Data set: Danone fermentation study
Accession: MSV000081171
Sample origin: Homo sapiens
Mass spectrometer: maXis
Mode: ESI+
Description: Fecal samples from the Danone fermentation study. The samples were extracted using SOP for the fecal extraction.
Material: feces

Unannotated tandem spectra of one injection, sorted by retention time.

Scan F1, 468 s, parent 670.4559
89.0603 5
117.0906 8
125.0924 4
215.1443 7
244.1643 6
291.2192 7
325.2016 5
365.1333 5
659.4727 5
667.4460 4
667.5082 9
667.9861 16
668.4737 11
670.4548 100

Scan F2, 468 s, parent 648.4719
115.0742 10
117.0935 36
146.1143 10
157.1227 10
175.1334 35
204.1552 15
233.1782 12
291.7144 7
337.1046 100
338.1109 23
407.2988 7
641.4126 7
645.3984 7
645.4814 11

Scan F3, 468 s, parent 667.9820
117.0932 100
175.1292 39
186.1253 34
215.1463 34
233.1760 40
273.1923 45
283.2787 35
365.1361 61
656.9907 32
659.4631 31
663.4410 34
665.4484 89
666.4449 99
667.9894 90

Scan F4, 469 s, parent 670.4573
101.0971 3
117.0901 7
186.1225 3
215.1418 5
244.1646 4
273.1885 7
302.2141 4
365.1355 4
447.2926 3
659.4630 4
667.4624 5
667.9799 11
668.4775 9
670.4601 100

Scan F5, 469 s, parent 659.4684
81.0236 10
87.0464 13
117.0889 100
157.1161 12
175.1311 58
186.1234 29
215.1424 18
244.1658 25
273.1844 14
331.2084 14
429.2882 16
505.3383 25
656.4254 14
657.4644 10

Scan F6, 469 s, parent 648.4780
99.0819 15
117.0906 85
146.1108 23
157.1206 9
166.1295 10
175.1340 52
204.1531 18
233.1737 29
262.1980 8
337.1040 100
338.1079 14
641.4186 14
645.4237 8
645.4833 9

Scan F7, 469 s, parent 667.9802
117.0895 88
175.1339 69
215.1454 73
245.1674 45
273.1892 49
331.2202 36
365.1350 53
447.2928 37
505.3309 45
621.4140 36
656.9841 37
665.3855 56
665.4384 100
666.4523 58

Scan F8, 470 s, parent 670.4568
81.0311 4
117.0914 8
175.1311 3
186.1245 6
215.1421 3
233.1723 5
244.1669 6
273.1843 3
365.1432 4
659.4605 5
667.5063 6
667.9792 11
668.4862 6
670.4567 100

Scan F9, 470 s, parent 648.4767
87.0426 6
101.0970 11
108.0848 7
117.0910 53
118.0993 9
137.1058 12
157.1216 11
175.1339 61
204.1504 32
233.1741 20
337.1052 100
338.1085 8
407.3002 8
645.4821 7

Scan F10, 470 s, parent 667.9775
117.0905 72
157.1023 40
157.1221 31
175.1313 40
186.1226 83
215.1430 36
233.1740 30
302.2175 33
331.2414 31
365.1383 53
563.3886 33
659.9770 60
665.4333 70
667.9794 100

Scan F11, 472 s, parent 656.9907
99.0813 33
117.0903 100
157.1230 23
175.1325 84
186.1242 88
215.1431 51
233.1752 41
244.1656 23
273.1858 35
337.1068 28
389.2475 31
448.3001 30
505.3396 28
563.3706 25

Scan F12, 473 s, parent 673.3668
407.2029 13
408.2076 7
669.9518 5
670.4572 100
670.9583 85
671.4607 33
673.3710 55

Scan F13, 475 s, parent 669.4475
115.0750 16
157.1237 15
227.1266 17
278.9904 16
325.1873 14
407.2049 29
617.3040 14
619.4009 10
659.4722 11
666.4381 13
666.9803 17
667.4136 15
667.5041 26
669.4526 100

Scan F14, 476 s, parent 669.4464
99.0751 12
115.0757 8
175.1288 7
185.1161 12
214.1285 9
215.1400 9
291.2182 7
311.2927 8
365.1291 16
388.2487 8
407.2019 13
666.4343 19
667.5054 15
669.4518 100

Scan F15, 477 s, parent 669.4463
115.0763 14
175.1315 17
305.0659 10
325.1957 11
365.1314 20
389.2588 12
407.2157 14
595.3257 10
666.4149 15
666.9716 23
667.4367 11
667.4649 14
667.5043 14
669.4501 100

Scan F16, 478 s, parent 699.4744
87.0422 4
115.0759 5
117.0900 8
175.1347 6
302.2188 5
306.2827 7
321.0529 4
493.2742 4
540.4645 8
696.8942 5
696.9932 6
697.4679 6
697.5148 15
699.4797 100

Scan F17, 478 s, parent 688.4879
117.0924 100
151.0031 22
175.1295 49
215.1464 20
233.1707 20
255.1507 17
270.7192 19
273.1833 24
302.2245 20
395.2048 20
479.2543 32
498.2733 18
685.4954 23
688.4844 28

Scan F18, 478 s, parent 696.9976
89.0623 60
117.0915 70
175.1329 100
215.1564 45
244.1694 49
306.2809 65
311.2917 42
321.2507 44
337.1115 86
342.9820 42
371.2449 51
434.3464 42
692.1520 48
697.0001 60

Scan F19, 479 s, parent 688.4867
81.0317 12
99.0796 20
117.0911 100
133.0887 12
157.1057 11
175.1324 15
186.1225 45
215.1454 23
233.1716 21
244.1687 25
302.2094 14
479.2618 20
497.2773 28
688.4963 15

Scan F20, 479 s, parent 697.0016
117.0901 77
175.1300 40
233.1746 42
270.7091 44
306.2856 66
389.2503 41
459.3167 52
461.3239 40
689.4967 37
693.4431 36
694.4504 45
694.5004 42
695.4776 86
696.9940 100

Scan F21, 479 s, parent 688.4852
81.0290 16
101.0952 21
117.0905 100
175.1340 60
186.1247 73
197.0081 16
215.1462 43
233.1753 30
244.1696 14
273.1882 34
291.2145 12
479.2623 17
497.2775 19
685.5065 12

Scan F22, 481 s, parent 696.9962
104.0035 21
117.0916 94
175.1340 21
186.1276 59
215.1458 30
244.1660 39
331.2333 27
331.7320 26
445.2773 25
447.2918 51
687.0239 20
688.4963 29
695.4168 20
696.9970 100

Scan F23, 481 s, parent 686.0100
81.0324 14
99.0808 18
117.0905 100
175.1302 18
176.1363 14
186.1236 67
215.1449 38
233.1724 22
244.1643 51
273.1899 18
302.2161 24
447.2876 16
505.3272 14
563.3665 16

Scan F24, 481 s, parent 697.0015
117.0913 45
175.1380 24
186.1217 34
215.1459 33
273.1855 39
302.2137 26
311.2964 24
337.1048 18
389.2598 21
505.3540 28
688.5009 23
689.0096 19
694.5020 19
697.0004 100

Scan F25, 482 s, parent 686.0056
101.0977 17
117.0901 100
157.1145 20
175.1315 30
186.1239 33
215.1432 29
233.1725 37
244.1668 43
273.1910 27
302.2072 17
331.2102 19
563.3741 24
621.4135 23
684.4556 18

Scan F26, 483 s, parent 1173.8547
207.1370 4
355.2640 100
356.2656 18
357.2774 21
373.2850 6
374.2863 4
709.5201 12
727.5366 12
728.5439 9
1102.8248 5
1155.8617 6
1173.8485 15

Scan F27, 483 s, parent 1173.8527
81.0694 9
245.1510 10
337.2582 9
355.2624 100
356.2668 29
357.2729 10
358.2825 10
709.5217 14
711.5284 13
729.5488 9
1120.8237 9
1155.8375 10
1171.7972 15
1173.8423 23

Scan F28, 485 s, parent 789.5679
184.0730 7
247.1704 5
261.2199 5
357.2772 15
358.2852 9
397.2724 17
398.2775 7
415.2823 11
433.2951 6
445.2874 4
786.5244 5
787.5052 4
788.0590 4
789.5661 100

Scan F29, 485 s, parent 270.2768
83.0839 5
97.1004 6
99.1158 5
118.9705 4
123.1168 6
125.1109 4
200.2108 7
230.1362 5
237.1124 5
241.2158 4
270.2780 100

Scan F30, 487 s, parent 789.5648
87.0450 4
135.1112 4
357.2698 4
358.2845 5
397.2599 6
411.9367 4
415.2774 6
561.9105 6
785.6001 3
786.5934 4
787.4574 3
787.5543 10
788.0268 7
789.5686 100
